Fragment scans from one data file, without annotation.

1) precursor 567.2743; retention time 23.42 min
{"masses": [178.1289, 182.0833, 208.1163, 298.1445, 299.1541, 351.1449, 352.1591, 365.1969, 381.1920, 382.1923],
 "heights": [13, 15, 16, 16, 15, 23, 23, 17, 100, 30]}

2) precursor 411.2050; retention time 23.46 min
{"masses": [411.2051],
 "heights": [100]}

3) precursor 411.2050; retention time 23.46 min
{"masses": [260.0807, 272.1274, 280.0978, 296.1277, 351.1470, 352.1516, 379.1779, 382.6918, 396.1985, 411.2059],
 "heights": [16, 12, 15, 25, 100, 37, 23, 13, 18, 31]}

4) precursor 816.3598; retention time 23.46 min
{"masses": [816.3593],
 "heights": [100]}

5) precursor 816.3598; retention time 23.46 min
{"masses": [124.1060, 260.1096, 267.1071, 346.0591, 714.3124, 716.2906, 798.3477, 799.3439, 800.3588, 816.3543],
 "heights": [22, 15, 12, 11, 11, 16, 100, 52, 22, 84]}

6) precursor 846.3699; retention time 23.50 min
{"masses": [845.3692, 846.3697],
 "heights": [13, 100]}

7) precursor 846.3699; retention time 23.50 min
{"masses": [235.1251, 365.1594, 699.2739, 798.3675, 799.3475, 800.3275, 814.3331, 815.3467, 816.2756, 816.3404],
 "heights": [15, 16, 20, 19, 36, 17, 100, 68, 33, 31]}

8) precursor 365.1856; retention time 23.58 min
{"masses": [365.1845],
 "heights": [100]}

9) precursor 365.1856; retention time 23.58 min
{"masses": [109.0884, 120.0748, 143.0765, 158.0943, 167.0529, 221.1151, 247.1112, 308.1842, 326.6617, 352.1485],
 "heights": [82, 66, 59, 45, 68, 70, 72, 38, 100, 56]}

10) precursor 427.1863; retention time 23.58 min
{"masses": [427.1851],
 "heights": [100]}

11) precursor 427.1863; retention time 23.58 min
{"masses": [132.0838, 150.0914, 188.0668, 216.0648, 223.1181, 245.0952, 249.1402, 259.1147, 307.1212, 367.1494],
 "heights": [47, 65, 100, 37, 40, 67, 57, 38, 52, 54]}

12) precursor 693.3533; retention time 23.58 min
{"masses": [683.3537, 684.3545, 685.3590, 686.3646, 687.3544, 688.3589, 689.3633, 690.3645, 691.3577, 693.3523],
 "heights": [8, 5, 5, 3, 5, 4, 6, 3, 5, 100]}
